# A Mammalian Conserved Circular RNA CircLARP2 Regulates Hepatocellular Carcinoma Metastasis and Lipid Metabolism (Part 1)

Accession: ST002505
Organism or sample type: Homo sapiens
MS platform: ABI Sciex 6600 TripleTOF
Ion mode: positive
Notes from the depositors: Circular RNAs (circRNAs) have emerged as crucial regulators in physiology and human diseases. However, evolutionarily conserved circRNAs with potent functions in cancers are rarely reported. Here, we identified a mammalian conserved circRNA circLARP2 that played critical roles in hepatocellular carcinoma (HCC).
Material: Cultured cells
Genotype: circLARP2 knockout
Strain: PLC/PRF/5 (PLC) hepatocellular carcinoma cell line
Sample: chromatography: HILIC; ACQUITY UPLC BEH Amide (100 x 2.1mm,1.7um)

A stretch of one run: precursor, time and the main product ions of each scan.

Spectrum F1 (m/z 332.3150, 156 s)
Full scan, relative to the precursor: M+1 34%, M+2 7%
Product m/z: 70.0683 150.1075 270.2769 288.2818
RelativeIntensity: 50 100 50 100

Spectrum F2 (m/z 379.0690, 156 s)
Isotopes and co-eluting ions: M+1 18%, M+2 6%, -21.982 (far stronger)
Product m/z: 45.0334 62.9831 83.0504 89.0603 111.0826 116.0526 119.9803 204.0005 211.0081 238.0250 264.0000 317.0453 317.0828 379.0743
RelativeIntensity: 4 9 4 4 4 9 4 100 4 47 4 4 4 18

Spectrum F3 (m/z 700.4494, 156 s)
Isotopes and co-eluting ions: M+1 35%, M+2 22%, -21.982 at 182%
Product m/z: 184.0707 184.0859 311.2496 337.2671 337.2826 390.2802 515.3544 517.3726 517.4045 517.4269 641.3149 641.3861 641.4288 700.4460
RelativeIntensity: 14 7 7 7 7 7 7 14 14 7 14 50 20 100

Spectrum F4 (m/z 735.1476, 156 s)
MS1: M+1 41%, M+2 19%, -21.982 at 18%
Product m/z: 184.0707 185.0787 204.0125 379.0551 379.0797 385.0070 560.0479 560.0612 560.0745 641.3968 700.4348 735.1477
RelativeIntensity: 17 8 17 33 42 8 8 8 17 8 8 100

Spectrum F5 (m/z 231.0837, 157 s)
Product m/z: 55.0540 107.0601 149.0676 157.0730
RelativeIntensity: 100 100 100 100

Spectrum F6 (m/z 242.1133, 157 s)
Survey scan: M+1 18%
Product m/z: 110.0659 154.1160
RelativeIntensity: 100 33

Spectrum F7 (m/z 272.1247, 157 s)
Product m/z: 70.0648 73.0302 91.0498 93.0655 123.0488 123.0628 135.1186 140.0866 149.0659 165.0657 168.0088 230.1413 254.2599
RelativeIntensity: 20 20 20 20 40 60 20 100 20 20 20 40 20

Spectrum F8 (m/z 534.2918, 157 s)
Product m/z: 104.1045 162.9529 289.0313 290.0524 475.1987 475.2202 475.2477 534.2890
RelativeIntensity: 100 25 25 50 50 100 75 100

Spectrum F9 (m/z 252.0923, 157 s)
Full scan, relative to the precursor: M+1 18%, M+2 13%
Product m/z: 70.0577 120.0834 132.0684 138.0417 146.0854 159.0960 165.0440 174.1141 174.1271 207.0949 237.0720
RelativeIntensity: 16 16 16 16 16 32 32 48 32 65 100

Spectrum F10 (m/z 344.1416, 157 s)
Product m/z: 85.0291 89.0576 89.0629 98.9859 207.0848 213.0358 225.1420 237.0655 240.2262 241.2247 241.2444 252.0911 252.1558 265.1496 266.1734 318.3050 326.3097 327.0742
RelativeIntensity: 51 25 13 13 25 13 25 38 13 25 25 100 38 13 38 13 13 13

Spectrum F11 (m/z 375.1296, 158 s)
Product m/z: 40.9600 97.0314 243.0725 243.0878 285.0958 285.1100 357.1068 357.1227 375.1338
RelativeIntensity: 67 67 33 100 33 33 33 33 67

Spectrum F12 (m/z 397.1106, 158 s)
Product m/z: 154.1317 171.1416 171.1544 231.0717 265.0718 307.0739
RelativeIntensity: 50 50 50 50 100 100

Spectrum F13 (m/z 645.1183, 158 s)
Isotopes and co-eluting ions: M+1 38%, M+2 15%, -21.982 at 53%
Product m/z: 203.9944 238.0228 289.0433 379.0605 379.0714 401.0469 470.0085 470.0450 470.0694 485.2466 544.2941 544.3368 549.0681 586.2905
RelativeIntensity: 25 25 25 75 50 25 25 75 100 25 25 25 25 25

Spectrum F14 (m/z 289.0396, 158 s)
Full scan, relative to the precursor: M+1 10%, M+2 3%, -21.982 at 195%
Product m/z: 87.9762 112.0429 113.0297 113.0387
RelativeIntensity: 100 49 49 49

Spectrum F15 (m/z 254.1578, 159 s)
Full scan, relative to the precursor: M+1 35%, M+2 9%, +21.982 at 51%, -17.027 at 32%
Product m/z: 70.0672 85.0616 88.0817 106.0868 106.0941 254.1549
RelativeIntensity: 67 33 67 100 33 33

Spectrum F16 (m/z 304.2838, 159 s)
Product m/z: 67.0527 84.0421 113.0283 113.0373 113.0418 116.0738 131.0531 167.1595 200.1633 201.1486 201.1566 201.1665 212.2225
RelativeIntensity: 25 25 75 25 25 25 25 25 25 50 50 25 100

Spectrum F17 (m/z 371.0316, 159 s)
Product m/z: 70.0625 73.0399 85.0279 89.0630 91.0566 111.0442 129.0420 136.0546 258.1356 267.0089 268.2641
RelativeIntensity: 10 10 10 10 10 19 10 19 10 10 100

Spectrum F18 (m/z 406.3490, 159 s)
Product m/z: 256.2583 318.2953 362.3282 406.3440
RelativeIntensity: 50 25 25 100

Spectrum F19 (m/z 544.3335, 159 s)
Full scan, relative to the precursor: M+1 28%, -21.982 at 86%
Product m/z: 86.0924 104.1046 146.9786 184.0784 339.2522 339.2729 426.3476 439.2335 485.2039 485.2565 498.2913
RelativeIntensity: 5 48 14 14 9 5 9 5 18 100 5

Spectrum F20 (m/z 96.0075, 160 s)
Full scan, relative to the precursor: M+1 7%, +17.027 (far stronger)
Product m/z: 68.0482
RelativeIntensity: 100

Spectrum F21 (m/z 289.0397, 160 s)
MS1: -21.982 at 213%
Product m/z: 59.0626 87.9762 110.0616 186.1222 224.0619
RelativeIntensity: 12 100 12 12 24

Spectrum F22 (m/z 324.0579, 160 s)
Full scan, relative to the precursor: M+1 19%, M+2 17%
Product m/z: 192.0191 264.1738
RelativeIntensity: 100 100

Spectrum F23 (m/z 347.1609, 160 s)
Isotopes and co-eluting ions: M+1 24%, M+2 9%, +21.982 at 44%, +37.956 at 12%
Product m/z: 76.0217 85.0629 85.9999 86.0090 87.9802 95.0800 97.0066 119.0801 135.0795 137.0925 162.0181 169.0708 184.1318 205.9904 212.0997 212.1120 244.1343 244.1518
RelativeIntensity: 20 20 20 40 20 20 20 20 20 40 40 40 40 40 40 100 60 80

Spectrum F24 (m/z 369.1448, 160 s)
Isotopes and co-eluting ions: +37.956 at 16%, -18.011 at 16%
Product m/z: 184.0060 208.1298 323.1447
RelativeIntensity: 50 100 50

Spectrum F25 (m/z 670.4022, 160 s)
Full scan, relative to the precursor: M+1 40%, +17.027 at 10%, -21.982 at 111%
Product m/z: 184.0670 487.3265 487.3513 611.2675 611.3405 611.3613 670.3950
RelativeIntensity: 9 17 35 9 68 47 100

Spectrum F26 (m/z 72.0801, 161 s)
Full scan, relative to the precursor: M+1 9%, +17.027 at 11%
Product m/z: 72.0799
RelativeIntensity: 100

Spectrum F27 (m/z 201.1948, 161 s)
Product m/z: 69.0721 82.9929 86.0585 87.9314 94.0619 95.0621 100.9544 142.1516
RelativeIntensity: 100 50 100 50 50 50 50 50

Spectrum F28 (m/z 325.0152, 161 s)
Product m/z: 80.9484 87.9709
RelativeIntensity: 100 10

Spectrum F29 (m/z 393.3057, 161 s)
Product m/z: 59.0604 126.0489 126.0615 268.2456 290.2608 300.1060 335.2934 335.3088
RelativeIntensity: 67 33 33 33 67 67 100 67

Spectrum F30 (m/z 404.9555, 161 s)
Product m/z: 87.9749 205.9864 246.0195 246.0437 289.0364
RelativeIntensity: 40 20 20 20 100

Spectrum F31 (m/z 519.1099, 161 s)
Product m/z: 104.1031 105.1049 184.0803 204.0166 407.0977 459.2169 459.2501 460.2173 460.2414
RelativeIntensity: 20 20 20 20 20 20 60 20 100

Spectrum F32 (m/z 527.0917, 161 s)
Product m/z: 89.0537 133.0846 150.9731 348.2902 395.0364 395.0671
RelativeIntensity: 50 100 50 50 50 50

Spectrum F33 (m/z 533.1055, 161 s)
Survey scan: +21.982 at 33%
Product m/z: 86.0924 89.0577 104.1103 133.0765 133.0813 288.1388 289.0411 460.0967 474.2010
RelativeIntensity: 12 25 25 12 25 12 100 12 12

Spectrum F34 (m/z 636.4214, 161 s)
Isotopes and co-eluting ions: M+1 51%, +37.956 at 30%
Product m/z: 162.9513 184.0708 577.2278
RelativeIntensity: 10 100 20

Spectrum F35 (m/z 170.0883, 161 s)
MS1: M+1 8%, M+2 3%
Product m/z: 56.0501 66.0313 77.0370 79.0506 81.0458 81.0559 82.0559 83.0582 93.0425 106.0665 110.0704 124.0736 134.0590 152.0784
RelativeIntensity: 8 7 5 4 5 5 6 44 37 4 100 5 77 10

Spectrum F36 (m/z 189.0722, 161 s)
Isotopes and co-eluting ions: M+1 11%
Product m/z: 42.0345 50.0119 66.0336 69.0628 83.0594 107.0602 110.0704 143.0561 174.1049
RelativeIntensity: 33 33 100 33 33 67 67 33 33

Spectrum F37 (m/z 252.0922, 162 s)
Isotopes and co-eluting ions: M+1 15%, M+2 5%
Product m/z: 60.0494 70.0613 101.0589 132.0636 138.0352 145.0682 146.0991 150.0352 159.0784 159.0944 165.0459 174.1142 191.0525 191.0642 193.0876 207.0951 237.0700 252.0935
RelativeIntensity: 5 5 10 5 5 5 10 5 5 10 29 21 5 10 10 21 100 21

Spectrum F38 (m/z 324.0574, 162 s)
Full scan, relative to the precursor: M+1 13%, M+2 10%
Product m/z: 221.1602 264.1531 264.1805
RelativeIntensity: 100 100 100

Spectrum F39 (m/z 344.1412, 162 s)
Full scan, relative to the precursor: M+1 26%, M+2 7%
Product m/z: 85.0253 89.0590 193.0740 207.0850 207.1012 225.1338 226.1407 237.0722 241.2293 251.0816 252.0935 252.1493 264.1440 266.1668 301.0927 327.0617 327.0871
RelativeIntensity: 5 5 3 5 7 3 3 16 5 3 100 5 3 12 3 3 3

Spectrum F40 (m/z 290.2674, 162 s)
Product m/z: 57.0688 88.0738 124.0861 132.0975 150.1093 158.0380 242.2387 244.1210
RelativeIntensity: 33 33 33 67 100 100 33 33

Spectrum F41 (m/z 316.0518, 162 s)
Product m/z: 80.9471 100.0697 256.0941 257.0913 280.2693
RelativeIntensity: 100 33 33 33 33

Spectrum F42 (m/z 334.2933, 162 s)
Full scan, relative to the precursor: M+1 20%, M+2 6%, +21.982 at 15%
Product m/z: 57.0709 98.9147 114.0690 132.0927 334.2958
RelativeIntensity: 50 50 50 50 100

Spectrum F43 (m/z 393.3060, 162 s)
Product m/z: 59.0626 115.0677 126.0489 268.2548 280.0811 280.0952 290.2561 335.2934 335.3140
RelativeIntensity: 100 50 50 100 50 50 100 100 100

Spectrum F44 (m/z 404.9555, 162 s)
Product m/z: 80.9446 87.9749 156.0042 246.0173 246.0371 289.0364 289.0531 347.1399
RelativeIntensity: 12 25 12 12 25 100 37 12

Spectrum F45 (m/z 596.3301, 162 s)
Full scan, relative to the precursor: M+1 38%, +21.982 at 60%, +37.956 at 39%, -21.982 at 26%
Product m/z: 86.0937 184.0727 413.2563 491.2335 537.2526 596.3267
RelativeIntensity: 7 100 13 7 13 27

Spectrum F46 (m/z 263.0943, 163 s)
Product m/z: 86.9866 115.0150 147.0706 149.0764 231.0634 232.0770 233.0864 245.0771 245.0903
RelativeIntensity: 20 40 20 20 20 100 40 40 20

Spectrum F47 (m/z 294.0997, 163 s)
Product m/z: 59.0593 99.0280 113.0358 136.0579 162.0789
RelativeIntensity: 80 20 20 100 60

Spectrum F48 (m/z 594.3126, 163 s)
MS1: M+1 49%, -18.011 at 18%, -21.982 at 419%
Product m/z: 86.0989 146.9735 184.0689 411.2393 411.2592 411.2791 426.3418 489.2206 535.2157 535.2449 594.3177
RelativeIntensity: 50 25 25 25 50 25 50 25 50 75 100

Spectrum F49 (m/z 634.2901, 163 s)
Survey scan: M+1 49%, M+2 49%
Product m/z: 162.9567 184.0708 239.1387 575.2041 575.2176
RelativeIntensity: 100 100 50 100 100

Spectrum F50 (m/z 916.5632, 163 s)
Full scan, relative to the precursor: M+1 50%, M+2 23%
Product m/z: 89.0590 133.0895 529.2959 573.3318 634.3099 855.5365 899.4867 899.5162 899.5288 913.6690
RelativeIntensity: 33 33 33 33 33 67 33 100 100 33

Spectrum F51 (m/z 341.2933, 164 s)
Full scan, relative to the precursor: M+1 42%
Product m/z: 73.0483 86.0729 91.0459 96.9235 114.0690 136.0645 153.0765 165.0586 175.0110 228.0869 229.0471 247.0389 261.1857 265.0493 268.2042 268.2180 295.1099 341.2948
RelativeIntensity: 9 17 9 26 81 9 9 9 9 9 17 9 9 9 62 26 9 100

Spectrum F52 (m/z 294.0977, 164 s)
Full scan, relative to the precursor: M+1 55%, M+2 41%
Product m/z: 113.0328 114.0615 136.0595 162.0681
RelativeIntensity: 10 10 100 31

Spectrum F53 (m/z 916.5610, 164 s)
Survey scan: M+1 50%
Product m/z: 89.0603 133.0813 265.1498 353.2115 485.2873 573.3384 617.3345 726.5359 726.5739 741.4978 899.4864 899.5201 899.5538 899.6255 913.7155
RelativeIntensity: 51 17 17 17 17 17 17 17 17 17 85 100 85 34 17

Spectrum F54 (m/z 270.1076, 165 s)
Product m/z: 136.0644 137.0612 138.0649
RelativeIntensity: 100 46 21

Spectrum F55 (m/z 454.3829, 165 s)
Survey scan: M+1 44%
Product m/z: 60.0777 85.0278 114.0645 136.0579 136.0710 144.0984 228.1611 239.2321 297.1943 313.2636 313.2860 341.2558 395.3297 400.3327 400.3496 400.3693 436.3402 454.3815
RelativeIntensity: 27 70 27 18 18 9 9 9 9 9 18 9 9 18 18 9 18 100

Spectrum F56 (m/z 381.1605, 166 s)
Product m/z: 114.0675 136.0612 268.1052
RelativeIntensity: 13 100 31

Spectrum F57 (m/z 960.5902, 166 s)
Product m/z: 133.0813 397.2291 542.4602 573.3417 666.4493 666.4855 666.5146 725.5212 725.5628 943.5572 957.5900 960.5972
RelativeIntensity: 3 3 3 3 6 15 3 12 19 26 3 100

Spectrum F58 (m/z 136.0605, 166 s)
Product m/z: 65.0144 67.0308 92.0246 94.0441 109.0159 109.0526 119.0371 136.0644
RelativeIntensity: 6 15 37 9 6 12 100 63

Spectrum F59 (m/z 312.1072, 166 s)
Product m/z: 71.0137 136.0595 137.0645 312.1106
RelativeIntensity: 6 100 12 6

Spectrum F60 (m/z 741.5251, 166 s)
Product m/z: 86.1002 89.0550 162.9512 184.0593 558.4498 558.4697 680.3204 680.3644 682.4552 739.1960 741.5245
RelativeIntensity: 5 1 4 1 6 5 1 1 41 4 100
